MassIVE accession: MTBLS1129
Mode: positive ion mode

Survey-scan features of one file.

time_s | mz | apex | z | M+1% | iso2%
18 | 239.966 | 2.1e4 | - | - | -
18 | 146.028 | 1.9e4 | - | - | -
18 | 255.942 | 1.7e4 | - | - | -
18 | 169.045 | 1.7e4 | - | - | -
18 | 262.007 | 1.5e4 | - | - | -
18 | 265.930 | 1.3e4 | - | - | -
18 | 323.092 | 9.8e3 | - | - | -
18 | 126.995 | 9.8e3 | - | - | -
18 | 300.075 | 9.5e3 | - | - | -
18 | 216.950 | 9.2e3 | - | - | -
18 | 200.974 | 9.0e3 | - | - | -
18 | 168.565 | 8.8e3 | - | - | -
18 | 267.929 | 8.8e3 | - | - | -
18 | 341.100 | 8.2e3 | - | - | -
18 | 302.039 | 7.0e3 | - | - | -
18 | 159.560 | 6.1e3 | - | - | -
18 | 178.120 | 4.4e3 | - | - | -
18 | 153.032 | 4.1e3 | - | - | -
18 | 279.910 | 4.0e3 | - | - | -
18 | 83.013 | 4.0e3 | - | - | -
18 | 311.141 | 3.6e3 | - | - | -
18 | 277.001 | 3.6e3 | - | - | -
19 | 95.059 | 2.8e4 | 1 | 6 | -
19 | 263.932 | 1.9e4 | - | - | -
19 | 109.075 | 1.4e4 | - | - | -
19 | 153.946 | 1.2e4 | - | - | -
19 | 126.100 | 1.1e4 | - | - | -
19 | 73.531 | 4.9e3 | - | - | -
19 | 342.103 | 4.8e3 | - | - | -
19 | 84.080 | 2.4e4 | - | - | -
19 | 299.040 | 1.1e4 | - | - | -
19 | 262.140 | 4.8e3 | - | - | -
19 | 191.076 | 2.9e4 | - | - | -
19 | 236.904 | 1.8e4 | - | - | -
19 | 389.020 | 1.4e4 | - | - | -
19 | 169.093 | 1.0e4 | - | - | -
19 | 406.992 | 7.9e3 | - | - | -
19 | 218.151 | 7.8e3 | - | - | -
19 | 188.175 | 5.9e3 | - | - | -
19 | 139.912 | 3.9e3 | - | - | -
20 | 343.025 | 3.0e4 | - | - | -
20 | 526.927 | 2.3e4 | - | - | -
20 | 291.014 | 2.3e4 | - | - | -
20 | 436.945 | 1.6e4 | - | - | -
20 | 322.866 | 1.6e4 | - | - | -
20 | 459.102 | 1.4e4 | - | - | -
20 | 472.820 | 1.4e4 | 1 | 16 | -
20 | 376.972 | 1.4e4 | - | - | -
20 | 456.845 | 1.1e4 | - | - | -
20 | 189.159 | 9.7e3 | - | - | -
20 | 174.938 | 8.3e3 | - | - | -
20 | 475.077 | 8.3e3 | - | - | -
20 | 612.890 | 7.8e3 | - | - | -
20 | 528.923 | 6.2e3 | - | - | -
20 | 200.040 | 3.9e3 | - | - | -
20 | 562.801 | 3.0e4 | - | - | -
20 | 342.862 | 2.9e4 | - | - | -
20 | 216.014 | 2.8e4 | - | - | -
20 | 428.822 | 2.6e4 | - | - | -
20 | 646.764 | 2.5e4 | - | - | -
20 | 124.922 | 2.3e4 | - | - | -
20 | 662.737 | 2.0e4 | - | - | -
20 | 390.947 | 1.9e4 | - | - | -
20 | 528.758 | 1.9e4 | - | - | -
20 | 444.795 | 1.9e4 | - | - | -
20 | 594.749 | 1.7e4 | - | - | -
20 | 402.982 | 1.5e4 | - | - | -
20 | 462.866 | 1.5e4 | - | - | -
20 | 387.008 | 1.4e4 | - | - | -
20 | 546.827 | 1.3e4 | - | - | -
20 | 219.083 | 9.4e3 | - | - | -
20 | 664.738 | 8.2e3 | - | - | -
20 | 197.101 | 5.3e3 | - | - | -
20 | 392.949 | 5.3e3 | - | - | -
20 | 106.949 | 4.6e3 | - | - | -
20 | 371.033 | 3.8e3 | - | - | -
20 | 443.807 | 3.6e3 | - | - | -
20 | 151.950 | 3.0e4 | - | - | -
20 | 213.074 | 2.0e4 | - | - | -
20 | 233.987 | 6.7e3 | - | - | -
20 | 323.882 | 5.3e3 | - | - | -
21 | 291.975 | 1.9e4 | - | - | -
21 | 180.903 | 7.6e3 | - | - | -
21 | 366.903 | 1.6e4 | - | - | -
21 | 385.002 | 1.3e4 | - | - | -
21 | 217.937 | 1.1e4 | - | - | -
21 | 459.039 | 9.5e3 | - | - | -
21 | 380.910 | 8.5e3 | - | - | -
21 | 158.092 | 2.9e4 | - | - | -
21 | 110.070 | 2.5e4 | - | - | -
21 | 332.958 | 2.1e4 | - | - | -
21 | 185.959 | 2.0e4 | - | - | -
21 | 369.025 | 1.9e4 | - | - | -
21 | 495.930 | 1.9e4 | - | - | -
21 | 254.021 | 1.7e4 | - | - | -
21 | 137.070 | 1.4e4 | - | - | -
21 | 162.954 | 1.3e4 | - | - | -
21 | 189.133 | 1.2e4 | - | - | -
21 | 630.947 | 1.0e4 | - | - | -
21 | 169.984 | 9.7e3 | - | - | -
21 | 350.929 | 9.3e3 | - | - | -
21 | 479.958 | 7.6e3 | - | - | -
21 | 374.096 | 7.4e3 | - | - | -
21 | 353.053 | 6.1e3 | - | - | -
21 | 642.926 | 5.8e3 | - | - | -
21 | 157.107 | 5.2e3 | - | - | -
21 | 399.147 | 5.0e3 | - | - | -
21 | 497.930 | 4.9e3 | - | - | -
21 | 338.945 | 3.6e3 | - | - | -
22 | 320.975 | 2.5e4 | - | - | -
22 | 336.950 | 2.5e4 | - | - | -
22 | 483.947 | 1.9e4 | - | - | -
22 | 367.140 | 1.8e4 | - | - | -
22 | 445.991 | 1.5e4 | - | - | -
22 | 124.999 | 1.5e4 | - | - | -
22 | 467.974 | 1.2e4 | - | - | -
22 | 430.013 | 1.2e4 | - | - | -
22 | 414.002 | 1.1e4 | - | - | -
22 | 147.075 | 1.1e4 | - | - | -
22 | 435.988 | 9.3e3 | - | - | -
22 | 499.921 | 8.5e3 | - | - | -
22 | 304.999 | 7.0e3 | - | - | -
22 | 238.042 | 6.8e3 | - | - | -
22 | 301.186 | 6.6e3 | - | - | -
22 | 608.965 | 5.6e3 | - | - | -
22 | 163.973 | 4.7e3 | - | - | -
22 | 614.973 | 4.5e3 | - | - | -
22 | 391.191 | 4.2e3 | - | - | -
22 | 288.984 | 4.1e3 | - | - | -
22 | 333.181 | 4.0e3 | - | - | -
22 | 398.029 | 3.9e3 | - | - | -
22 | 586.976 | 3.8e3 | - | - | -
22 | 84.043 | 2.6e4 | - | - | -
22 | 159.076 | 2.5e4 | - | - | -
22 | 126.021 | 2.4e4 | - | - | -
22 | 511.100 | 1.2e4 | 1 | 18 | -
22 | 461.963 | 6.8e3 | - | - | -
22 | 304.161 | 6.7e3 | - | - | -
22 | 300.995 | 6.0e3 | - | - | -
22 | 253.007 | 6.0e3 | - | - | -
22 | 386.962 | 5.4e3 | - | - | -
22 | 565.027 | 4.8e3 | - | - | -
22 | 268.982 | 4.3e3 | - | - | -
22 | 371.993 | 4.2e3 | - | - | -
22 | 377.978 | 4.0e3 | - | - | -
22 | 402.967 | 3.8e3 | - | - | -
22 | 365.104 | 2.9e4 | - | - | -
22 | 340.019 | 1.6e4 | - | - | -
22 | 324.046 | 9.0e3 | - | - | -
22 | 334.037 | 8.9e3 | - | - | -
22 | 255.065 | 8.7e3 | - | - | -
22 | 262.103 | 7.5e3 | - | - | -
22 | 349.113 | 6.6e3 | - | - | -
22 | 746.220 | 5.1e3 | - | - | -
22 | 80.973 | 4.7e3 | - | - | -
22 | 270.064 | 4.6e3 | - | - | -
22 | 359.924 | 4.2e3 | - | - | -
22 | 368.041 | 3.9e3 | - | - | -
22 | 383.080 | 3.8e3 | - | - | -
22 | 409.000 | 3.8e3 | - | - | -
22 | 261.038 | 3.7e3 | - | - | -
22 | 279.048 | 3.7e3 | - | - | -
22 | 360.073 | 3.6e3 | - | - | -
22 | 114.065 | 2.5e4 | - | - | -
22 | 214.089 | 2.1e4 | - | - | -
22 | 129.065 | 1.6e4 | - | - | -
22 | 112.999 | 5.4e3 | - | - | -
22 | 381.964 | 4.6e3 | - | - | -
22 | 746.214 | 4.4e3 | - | - | -
22 | 730.240 | 3.6e3 | - | - | -
23 | 132.345 | 2.7e4 | - | - | -
23 | 487.035 | 1.1e4 | - | - | -
23 | 332.095 | 1.0e4 | - | - | -
23 | 503.007 | 8.5e3 | - | - | -
23 | 450.078 | 8.0e3 | - | - | -
23 | 244.078 | 7.2e3 | - | - | -
23 | 138.053 | 6.1e3 | - | - | -
23 | 451.076 | 5.5e3 | - | - | -
23 | 414.974 | 4.5e3 | - | - | -
23 | 584.162 | 3.8e3 | - | - | -
23 | 705.190 | 2.4e4 | 1 | 24 | 11
23 | 427.306 | 2.1e4 | - | - | -
23 | 228.978 | 1.7e4 | - | - | -
23 | 276.120 | 1.6e4 | - | - | -
23 | 689.216 | 1.6e4 | 1 | 22 | -
23 | 274.093 | 1.3e4 | - | - | -
23 | 308.092 | 1.2e4 | - | - | -
23 | 329.194 | 1.1e4 | 1 | 19 | -
23 | 264.118 | 9.3e3 | - | - | -
23 | 317.194 | 9.1e3 | - | - | -
23 | 352.064 | 7.0e3 | - | - | -
23 | 563.025 | 5.1e3 | - | - | -
23 | 641.105 | 4.7e3 | - | - | -
23 | 213.000 | 3.5e3 | - | - | -
23 | 230.094 | 1.8e4 | - | - | -
23 | 272.173 | 8.9e3 | - | - | -
23 | 488.261 | 8.2e3 | 1 | 29 | -
23 | 345.213 | 8.2e3 | - | - | -
23 | 333.142 | 7.6e3 | - | - | -
23 | 374.216 | 7.4e3 | - | - | -
23 | 360.224 | 7.0e3 | - | - | -
23 | 343.210 | 6.7e3 | - | - | -
23 | 344.086 | 6.4e3 | - | - | -
23 | 399.972 | 4.8e3 | - | - | -
23 | 325.054 | 4.8e3 | - | - | -
23 | 383.995 | 4.7e3 | - | - | -
23 | 391.149 | 4.5e3 | - | - | -
23 | 867.247 | 4.3e3 | - | - | -
23 | 369.248 | 4.3e3 | - | - | -
23 | 311.970 | 4.3e3 | - | - | -
23 | 388.231 | 4.3e3 | - | - | -
23 | 431.239 | 3.7e3 | - | - | -
23 | 177.006 | 3.6e3 | - | - | -
24 | 160.132 | 2.9e4 | 1 | 8 | -
24 | 324.058 | 2.8e4 | - | - | -
24 | 170.073 | 2.3e4 | - | - | -
24 | 136.061 | 2.2e4 | - | - | -
24 | 346.040 | 2.1e4 | - | - | -
24 | 176.037 | 1.6e4 | - | - | -
24 | 188.127 | 1.5e4 | - | - | -
24 | 361.185 | 1.5e4 | 1 | 17 | -
24 | 137.045 | 1.4e4 | - | - | -
24 | 499.119 | 1.4e4 | - | - | -
24 | 484.119 | 1.2e4 | - | - | -
24 | 186.108 | 1.2e4 | - | - | -
24 | 238.039 | 1.1e4 | - | - | -
24 | 125.069 | 1.1e4 | - | - | -
24 | 215.066 | 1.0e4 | - | - | -
24 | 363.188 | 1.0e4 | - | - | -
24 | 306.130 | 9.9e3 | - | - | -
24 | 88.021 | 9.8e3 | - | - | -
24 | 194.048 | 9.8e3 | - | - | -
24 | 152.056 | 9.2e3 | - | - | -
24 | 314.081 | 9.1e3 | - | - | -
24 | 390.080 | 9.1e3 | - | - | -
24 | 334.119 | 8.8e3 | - | - | -
24 | 330.061 | 8.6e3 | - | - | -
24 | 364.065 | 8.6e3 | - | - | -
24 | 371.108 | 7.9e3 | - | - | -
24 | 416.227 | 7.4e3 | - | - | -
24 | 375.221 | 6.8e3 | 1 | 22 | -
24 | 387.011 | 6.0e3 | - | - | -
24 | 560.282 | 5.9e3 | 1 | 30 | -
24 | 373.218 | 5.6e3 | - | - | -
24 | 347.159 | 4.4e3 | - | - | -
24 | 441.111 | 4.2e3 | - | - | -
24 | 332.885 | 4.1e3 | - | - | -
24 | 385.128 | 4.0e3 | - | - | -
24 | 327.067 | 1.1e4 | - | - | -
24 | 192.159 | 1.1e4 | - | - | -
24 | 363.001 | 8.6e3 | - | - | -
24 | 172.132 | 6.2e3 | - | - | -
24 | 173.092 | 4.5e3 | - | - | -
24 | 316.105 | 4.1e3 | - | - | -
24 | 146.026 | 1.9e4 | - | - | -
24 | 405.210 | 1.2e4 | - | - | -
24 | 234.908 | 6.1e3 | - | - | -
24 | 396.964 | 5.5e3 | - | - | -
24 | 100.020 | 5.4e3 | - | - | -
24 | 192.032 | 4.5e3 | - | - | -
25 | 207.986 | 4.8e3 | - | - | -
25 | 368.929 | 3.5e3 | - | - | -
25 | 161.979 | 1.0e4 | 1 | 16 | -
25 | 316.995 | 8.3e3 | - | - | -
25 | 154.941 | 4.0e3 | - | - | -
25 | 406.878 | 3.5e3 | - | - | -
26 | 193.930 | 1.2e4 | - | - | -
26 | 179.990 | 5.9e3 | - | - | -
26 | 204.995 | 9.8e3 | - | - | -
26 | 279.092 | 5.4e3 | - | - | -
26 | 130.525 | 4.8e3 | - | - | -
26 | 163.969 | 4.5e3 | - | - | -
26 | 147.112 | 4.2e3 | - | - | -
26 | 223.962 | 5.7e3 | - | - | -
27 | 195.968 | 2.4e4 | - | - | -
27 | 169.037 | 5.2e3 | - | - | -
28 | 646.039 | 5.0e3 | 1 | 24 | -
28 | 218.983 | 1.5e4 | - | - | -
28 | 270.952 | 1.5e4 | - | - | -
28 | 306.996 | 6.3e3 | - | - | -
28 | 139.531 | 4.0e3 | - | - | -
29 | 172.975 | 8.7e3 | - | - | -
29 | 232.013 | 6.8e3 | - | - | -
30 | 236.995 | 3.5e3 | - | - | -
30 | 159.968 | 6.5e3 | - | - | -
30 | 347.027 | 6.2e3 | - | - | -
30 | 362.995 | 5.9e3 | - | - | -
30 | 123.039 | 4.3e3 | - | - | -
30 | 312.961 | 3.8e3 | - | - | -
30 | 381.001 | 3.5e3 | - | - | -
31 | 128.950 | 1.6e4 | - | - | -
31 | 154.990 | 5.0e3 | - | - | -
31 | 151.035 | 3.6e3 | - | - | -
31 | 156.041 | 6.6e3 | - | - | -
31 | 223.965 | 5.0e3 | - | - | -
31 | 192.032 | 4.8e3 | - | - | -
31 | 141.000 | 2.0e4 | - | - | -
31 | 77.038 | 1.6e4 | - | - | -
31 | 88.020 | 1.1e4 | - | - | -
31 | 272.069 | 3.6e3 | - | - | -
32 | 160.133 | 7.0e3 | - | - | -
32 | 136.061 | 1.5e4 | - | - | -
32 | 125.070 | 8.9e3 | - | - | -
32 | 202.038 | 7.3e3 | - | - | -
32 | 653.099 | 3.8e3 | - | - | -
32 | 334.123 | 6.4e3 | - | - | -
32 | 191.048 | 4.1e3 | - | - | -
33 | 146.027 | 1.7e4 | - | - | -
33 | 186.113 | 1.4e4 | 1 | 12 | -
33 | 361.184 | 1.3e4 | 1 | 16 | -
33 | 196.986 | 9.8e3 | - | - | -
33 | 263.012 | 7.3e3 | - | - | -
33 | 484.118 | 6.9e3 | - | - | -
33 | 368.991 | 5.5e3 | - | - | -
33 | 189.122 | 5.3e3 | - | - | -
33 | 100.021 | 4.7e3 | - | - | -
33 | 172.133 | 4.7e3 | - | - | -
33 | 210.018 | 4.4e3 | - | - | -
33 | 331.045 | 3.9e3 | - | - | -
33 | 347.153 | 3.9e3 | - | - | -
33 | 304.163 | 3.7e3 | - | - | -
33 | 247.044 | 1.6e4 | - | - | -
33 | 203.143 | 1.6e4 | - | - | -
33 | 346.039 | 1.4e4 | - | - | -
33 | 362.011 | 1.0e4 | - | - | -
33 | 192.159 | 9.3e3 | - | - | -
33 | 499.120 | 7.4e3 | 1 | 19 | -
33 | 387.005 | 5.7e3 | - | - | -
33 | 110.975 | 2.6e4 | - | - | -
33 | 173.012 | 7.6e3 | - | - | -
33 | 154.035 | 7.2e3 | - | - | -
33 | 316.990 | 6.9e3 | - | - | -
33 | 249.046 | 5.2e3 | - | - | -
33 | 160.018 | 4.5e3 | - | - | -
33 | 267.983 | 4.1e3 | - | - | -
33 | 459.978 | 3.6e3 | - | - | -
33 | 223.011 | 3.5e3 | - | - | -
34 | 170.012 | 2.7e4 | 1 | 5 | -
34 | 309.049 | 1.9e4 | - | - | -
34 | 136.024 | 1.8e4 | - | - | -
34 | 236.070 | 1.5e4 | - | - | -
34 | 233.981 | 9.2e3 | - | - | -
34 | 297.014 | 8.2e3 | - | - | -
34 | 252.988 | 6.4e3 | - | - | -
34 | 260.047 | 5.8e3 | - | - | -
34 | 315.021 | 4.9e3 | - | - | -
34 | 185.027 | 4.9e3 | - | - | -
34 | 146.996 | 4.2e3 | - | - | -
34 | 180.543 | 4.1e3 | - | - | -
34 | 293.071 | 3.6e3 | - | - | -
34 | 188.023 | 2.2e4 | - | - | -
34 | 290.136 | 7.2e3 | - | - | -
34 | 139.018 | 5.1e3 | - | - | -
34 | 158.504 | 4.3e3 | - | - | -
34 | 377.025 | 3.7e3 | - | - | -
34 | 167.510 | 3.5e3 | - | - | -
34 | 346.997 | 1.7e4 | - | - | -
34 | 277.032 | 1.3e4 | - | - | -
34 | 393.002 | 6.3e3 | - | - | -
34 | 191.981 | 4.1e3 | - | - | -
34 | 441.113 | 4.0e3 | - | - | -
34 | 365.006 | 3.8e3 | - | - | -
34 | 302.971 | 7.7e3 | - | - | -
35 | 96.044 | 1.2e4 | - | - | -
35 | 80.049 | 4.7e3 | - | - | -
35 | 135.028 | 4.3e3 | - | - | -
35 | 265.023 | 2.8e4 | 1 | 9 | -
35 | 324.045 | 1.1e4 | - | - | -
36 | 272.970 | 2.5e4 | - | - | -
36 | 156.020 | 1.1e4 | 2 | 14 | -
36 | 179.048 | 6.9e3 | - | - | -
36 | 300.008 | 6.4e3 | - | - | -
36 | 216.020 | 4.4e3 | - | - | -
36 | 251.068 | 4.1e3 | - | - | -
36 | 283.034 | 3.6e3 | - | - | -
36 | 193.003 | 2.3e4 | - | - | -
36 | 357.036 | 1.9e4 | 1 | 21 | -
36 | 409.001 | 1.6e4 | 1 | 13 | -
36 | 374.026 | 1.6e4 | 1 | 13 | -
36 | 311.030 | 1.3e4 | 1 | 18 | -
36 | 236.970 | 9.8e3 | - | - | -
36 | 120.018 | 8.7e3 | - | - | -
36 | 108.513 | 7.0e3 | - | - | -
36 | 239.006 | 6.6e3 | - | - | -
36 | 94.039 | 5.2e3 | - | - | -
36 | 401.062 | 4.8e3 | - | - | -
36 | 216.017 | 4.4e3 | - | - | -
36 | 341.059 | 4.2e3 | - | - | -
36 | 292.002 | 4.1e3 | - | - | -
36 | 288.028 | 3.9e3 | - | - | -
36 | 88.000 | 3.6e3 | - | - | -
36 | 126.525 | 3.5e3 | - | - | -
36 | 205.021 | 2.0e4 | 1 | 24 | 15
36 | 237.989 | 1.7e4 | - | - | -
36 | 295.064 | 1.0e4 | - | - | -
36 | 117.518 | 9.7e3 | - | - | -
36 | 499.028 | 7.4e3 | - | - | -
36 | 239.009 | 6.6e3 | - | - | -
36 | 290.977 | 3.5e3 | - | - | -
37 | 160.029 | 8.0e3 | - | - | -
